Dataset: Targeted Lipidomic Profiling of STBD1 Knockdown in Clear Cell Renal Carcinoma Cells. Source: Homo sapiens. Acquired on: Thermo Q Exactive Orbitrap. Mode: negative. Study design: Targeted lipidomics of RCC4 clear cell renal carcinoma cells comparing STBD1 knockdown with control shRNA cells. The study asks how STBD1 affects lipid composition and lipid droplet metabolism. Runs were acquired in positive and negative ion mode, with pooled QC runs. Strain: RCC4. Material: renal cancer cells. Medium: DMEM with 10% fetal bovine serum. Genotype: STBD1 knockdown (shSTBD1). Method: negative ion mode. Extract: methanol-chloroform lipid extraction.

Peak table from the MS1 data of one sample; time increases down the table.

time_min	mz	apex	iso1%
7.73	821.569	5.6e4	41
7.73	718.483	4.2e4	-
7.73	1063.690	2.7e4	-
7.73	233.155	2.5e4	-
7.73	1191.770	2.4e4	-
7.73	255.197	1.9e4	-
7.73	326.221	1.8e4	-
7.73	468.897	1.7e4	-
7.73	432.865	1.5e4	-
7.75	708.519	1.5e5	44
7.75	918.548	1.2e5	53
7.75	986.536	7.4e4	-
7.75	869.560	6.6e4	-
7.75	1109.695	6.3e4	73
7.75	786.536	4.2e4	-
7.75	901.475	2.9e4	-
7.75	840.531	2.7e4	-
7.75	1054.522	2.7e4	-
7.75	241.108	1.7e4	-
7.78	909.511	1.3e5	61
7.78	868.532	8.1e4	-
7.78	977.496	7.1e4	73
7.78	655.422	4.1e4	-
7.78	1045.483	3.9e4	74
7.78	833.488	2.9e4	-
7.78	1207.765	2.7e4	-
7.78	967.467	2.7e4	-
7.81	1204.644	1.8e5	41
7.81	1179.738	1.8e5	-
7.81	936.520	4.7e4	-
7.83	1022.664	1.4e5	-
7.83	763.534	1.2e5	-
7.83	823.548	7.0e4	-
7.83	746.498	4.6e4	-
7.83	830.518	4.2e4	-
7.83	849.564	3.9e4	-
7.86	754.581	1.1e5	-
7.86	907.452	8.1e4	-
7.86	297.244	7.8e4	-
7.86	1080.484	7.8e4	97
7.86	805.580	7.2e4	-
7.86	311.223	4.2e4	-
7.86	265.851	3.6e4	-
7.86	315.254	3.0e4	-
7.86	297.207	2.9e4	-
7.89	1483.102	1.5e5	-
7.89	807.528	1.4e5	-
7.89	866.492	1.2e5	64
7.89	840.470	1.2e5	-
7.89	938.492	9.6e4	-
7.89	934.480	9.3e4	-
7.89	825.522	8.2e4	-
7.89	975.438	7.7e4	-
7.89	860.502	7.7e4	-
7.89	229.144	6.2e4	-
7.89	255.233	5.7e4	-
7.89	1002.468	5.7e4	-
7.89	922.513	4.8e4	-
7.89	766.541	4.4e4	-
7.89	201.076	4.0e4	-
7.89	299.259	3.4e4	-
7.89	203.060	2.7e4	-
7.89	377.273	2.3e4	-
7.91	844.524	1.7e5	-
7.91	722.517	1.5e5	-
7.91	1504.082	1.2e5	65
7.91	870.505	1.1e5	61
7.91	491.342	1.1e5	-
7.91	839.464	1.1e5	-
7.91	804.479	9.8e4	61
7.91	798.537	9.1e4	-
7.91	894.549	8.8e4	-
7.91	734.535	6.6e4	-
7.91	1006.479	6.3e4	-
7.91	936.479	5.4e4	-
7.91	875.516	5.4e4	-
7.91	227.128	5.4e4	-
7.91	221.842	5.3e4	-
7.91	1148.471	5.0e4	-
7.91	271.192	4.1e4	-
7.91	229.920	3.9e4	-
7.91	733.503	3.3e4	-
7.91	873.464	3.2e4	-
7.91	205.839	2.1e4	-
7.94	1227.748	1.1e5	-
7.94	367.264	5.3e4	-
7.94	295.228	3.3e4	-
7.94	378.154	2.7e4	-
7.97	596.490	8.5e4	-
7.97	916.603	6.9e4	-
7.97	1410.260	6.0e4	-
7.97	838.560	5.1e4	-
7.97	979.548	4.7e4	-
7.97	588.897	2.6e4	-
7.99	898.484	1.4e5	-
7.99	219.845	7.1e4	-
8.02	680.487	8.8e4	48
8.05	971.510	1.2e5	-
8.05	361.163	8.0e4	-
8.05	1039.498	5.2e4	-
